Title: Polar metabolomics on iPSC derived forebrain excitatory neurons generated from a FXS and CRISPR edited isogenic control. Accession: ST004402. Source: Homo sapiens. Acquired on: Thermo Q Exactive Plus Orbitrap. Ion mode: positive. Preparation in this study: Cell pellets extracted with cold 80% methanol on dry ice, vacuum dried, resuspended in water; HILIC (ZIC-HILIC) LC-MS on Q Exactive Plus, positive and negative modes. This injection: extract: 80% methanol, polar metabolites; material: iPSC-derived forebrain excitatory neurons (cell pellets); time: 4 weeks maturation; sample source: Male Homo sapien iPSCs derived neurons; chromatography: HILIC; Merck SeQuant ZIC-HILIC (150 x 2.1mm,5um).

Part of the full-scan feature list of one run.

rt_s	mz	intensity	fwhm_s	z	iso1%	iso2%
3	158.118	5.0e5	41	-	-	-
4	98.072	1.7e6	36	-	-	-
7	73.077	1.5e6	12	-	-	-
15	127.087	5.3e5	31	-	-	-
37	116.071	6.5e5	7	-	-	-
50	127.087	5.7e5	7	-	-	-
51	107.061	7.9e5	61	-	-	-
53	98.072	1.5e6	19	-	-	-
54	74.097	4.6e6	47	-	-	-
61	130.159	1.3e7	33	1	0	-
61	98.072	1.7e6	28	-	-	-
61	131.162	1.2e6	31	-	-	-
61	116.071	7.7e5	52	-	-	-
61	127.087	5.8e5	13	-	-	-
61	83.061	5.7e5	35	-	-	-
70	168.069	4.0e6	7	-	-	-
72	107.061	5.3e5	45	-	-	-
79	83.061	5.4e5	15	-	-	-
80	110.072	1.0e6	83	-	-	-
82	168.069	3.5e6	17	-	-	-
82	131.118	8.2e5	33	-	-	-
83	112.087	1.3e6	111	1	7	-
83	130.123	8.0e5	80	1	9	-
83	198.149	5.8e5	68	1	13	-
86	74.097	3.6e6	12	-	-	-
89	73.077	1.8e6	99	-	-	-
90	97.076	1.5e6	111	-	-	-
90	124.087	7.1e5	111	-	-	-
90	127.087	6.7e5	48	-	-	-
99	98.072	1.7e6	29	-	-	-
99	110.072	9.3e5	17	-	-	-
99	116.071	6.4e5	10	-	-	-
99	113.071	5.2e5	108	-	-	-
101	237.196	9.8e5	42	1	15	-
103	168.069	2.8e6	15	-	-	-
111	840.574	2.1e6	7	1	50	22
111	904.590	8.0e5	7	1	49	21
111	838.559	7.0e5	7	1	52	-
112	627.534	1.6e6	7	1	48	13
112	812.543	1.5e6	7	1	49	-
112	504.324	9.8e5	9	1	34	-
112	708.511	7.1e5	7	1	51	-
112	790.561	6.8e5	9	1	43	40
112	814.557	6.6e5	7	1	41	-
112	778.574	4.8e5	10	1	51	-
114	663.453	5.7e6	9	1	44	11
114	768.553	2.6e6	13	1	48	19
114	680.480	2.3e6	9	1	46	12
114	538.519	2.0e6	7	1	31	-
114	752.558	1.1e6	11	1	52	24
114	796.584	1.0e6	14	1	47	26
114	794.568	7.1e5	10	1	52	-
114	766.537	6.7e5	10	1	44	-
114	545.456	5.9e5	9	1	40	-
114	750.543	5.5e5	11	1	56	-
114	566.550	5.4e5	9	1	39	-
114	724.528	4.7e5	11	1	59	20
115	834.600	5.5e5	13	1	60	-
115	537.535	4.6e5	9	1	47	-
116	810.600	6.5e6	14	1	49	29
116	836.615	1.1e6	13	1	57	-
116	369.351	4.9e5	14	1	34	-
118	760.584	2.3e7	17	1	45	15
118	338.341	1.3e7	10	1	24	3
118	758.569	9.9e6	14	1	47	-
118	786.600	7.1e6	17	1	46	-
118	782.569	6.4e6	13	1	46	-
118	784.584	4.1e6	14	1	46	-
118	808.584	4.1e6	11	1	50	-
118	756.553	1.7e6	14	1	47	-
118	730.538	1.7e6	16	1	47	-
118	84.509	1.2e6	16	-	-	-
118	675.676	1.2e6	7	1	44	-
118	300.198	1.1e6	10	2	37	-
118	780.553	9.7e5	11	1	53	-
118	226.180	8.2e5	13	-	-	-
118	746.568	7.5e5	17	1	46	-
118	754.537	6.9e5	11	1	44	-
118	838.630	6.7e5	18	1	56	22
118	354.336	5.9e5	13	1	24	-
118	806.569	5.8e5	16	1	54	-
118	746.605	5.4e5	18	1	53	-
118	718.538	5.1e5	23	1	36	-
118	84.620	5.0e5	13	-	-	-
118	772.584	5.0e5	13	1	40	-
118	84.285	4.6e5	13	-	-	-
118	256.850	4.6e5	9	-	-	-
119	734.569	1.4e7	21	1	43	11
119	732.553	9.3e6	14	1	45	-
119	706.538	4.5e6	16	1	41	11
119	449.312	3.7e6	10	1	29	4
119	788.615	3.5e6	21	1	47	12
119	393.285	3.2e6	11	1	23	-
119	444.331	2.2e6	11	1	26	-
119	488.358	1.2e6	13	1	27	-
119	352.321	1.0e6	11	1	24	-
119	184.073	1.0e6	24	-	-	-
119	336.326	8.5e5	11	1	20	-
119	704.523	7.5e5	14	1	43	-
119	81.618	6.6e5	18	-	-	-
119	532.384	5.3e5	10	1	30	-
121	376.259	2.4e6	10	1	22	-
121	400.305	2.0e6	13	1	25	-
121	284.294	1.8e6	10	1	21	-
121	383.279	5.5e5	10	1	23	-
121	336.228	4.9e5	10	-	-	-
121	378.212	4.6e5	13	-	-	-
122	432.238	3.9e6	11	1	32	5
122	356.279	2.0e6	11	1	22	-
122	256.263	1.2e6	9	1	20	-
122	91.055	1.2e6	13	-	-	-
122	237.112	9.5e5	11	1	17	-
122	109.101	5.6e5	24	-	-	-
122	330.227	5.4e5	11	-	-	-
122	295.190	5.1e5	10	-	-	-
124	387.180	3.4e7	10	1	24	3
124	404.206	9.9e6	10	1	26	4
124	105.070	5.6e6	10	1	9	-
124	267.122	3.5e6	11	1	16	-
124	243.183	2.7e6	11	2	31	-
124	119.049	2.4e6	11	1	8	-
124	121.065	2.3e6	10	-	-	-
124	118.065	1.2e6	11	-	-	-
124	369.169	9.2e5	11	1	17	-
124	97.065	8.0e5	21	-	-	-
124	281.102	7.6e5	10	-	-	-
124	311.185	6.4e5	10	-	-	-
124	265.107	6.3e5	13	-	-	-
124	334.186	6.3e5	11	-	-	-
124	95.086	6.3e5	23	-	-	-
124	111.081	6.2e5	20	-	-	-
124	113.060	5.9e5	16	-	-	-
124	385.164	5.5e5	9	-	-	-
124	249.112	5.1e5	11	-	-	-
124	318.191	5.0e5	11	-	-	-
124	123.117	4.7e5	16	-	-	-
125	283.117	2.9e6	11	1	15	-
125	219.138	2.8e6	16	1	17	-
125	228.196	1.4e6	33	1	15	-
125	763.602	1.2e6	27	1	26	-
125	403.175	1.0e6	13	1	31	-
125	98.984	6.5e5	6	-	-	-
125	701.559	4.6e5	9	-	-	-
126	265.047	5.3e6	10	1	11	-
126	703.574	3.7e6	17	1	56	15
126	316.211	3.3e6	11	1	15	-
126	520.508	3.0e6	17	1	35	-
126	548.540	9.7e5	31	1	30	-
126	401.159	7.8e5	13	1	24	-
126	237.133	7.1e5	10	-	-	-
126	420.201	5.5e5	11	-	-	-
126	528.308	4.9e5	11	-	-	-
128	470.143	1.2e8	10	1	20	3
128	206.104	2.0e7	11	1	10	-
128	136.062	6.7e6	10	1	7	-
128	328.232	2.8e6	10	1	14	-
128	530.324	2.6e6	13	1	31	-
128	939.279	2.5e6	9	1	49	-
128	254.159	2.3e6	9	-	-	-
128	298.186	1.4e6	9	-	-	-
128	254.196	7.0e5	9	-	-	-
128	274.165	6.2e5	10	-	-	-
128	195.138	4.9e5	16	-	-	-
128	205.155	4.7e5	14	-	-	-
129	284.206	2.0e8	10	1	13	1
129	267.180	1.5e7	10	1	12	2
129	502.292	2.0e6	11	1	27	-
129	255.159	1.5e6	11	1	23	-
129	731.605	8.6e5	21	1	61	26
129	492.125	8.3e5	16	-	-	-
129	269.138	7.6e5	10	-	-	-
129	272.185	5.3e5	10	-	-	-
131	240.180	4.3e8	9	1	11	1
131	223.154	1.2e8	9	1	11	1
131	103.076	3.4e7	9	1	6	-
131	147.101	1.5e7	9	1	7	-
131	268.211	7.0e6	6	1	15	-
131	133.086	2.1e6	10	-	-	-
131	191.128	2.0e6	9	-	-	-
131	241.178	1.6e6	9	-	-	-
131	241.164	1.5e6	9	1	14	-
131	312.238	1.3e6	9	1	20	-
131	177.112	1.1e6	10	-	-	-
131	524.371	9.0e5	13	-	-	-
131	165.091	6.1e5	19	-	-	-
131	161.128	6.1e5	10	-	-	-
131	522.356	5.3e5	14	-	-	-
132	289.162	3.8e6	17	1	11	-
132	245.136	2.4e6	13	1	10	-
132	279.093	1.3e6	11	1	21	-
132	261.109	1.0e6	9	-	-	-
134	520.339	1.1e6	11	1	32	-
135	169.086	4.8e5	10	-	-	-
136	123.081	1.5e6	23	-	-	-
136	496.339	1.5e6	11	1	30	-
136	115.076	5.4e5	24	-	-	-
138	177.127	1.6e6	10	1	16	-
138	371.327	8.9e5	10	1	21	-
139	253.164	4.5e6	9	1	12	-
139	270.191	3.1e6	9	1	12	-
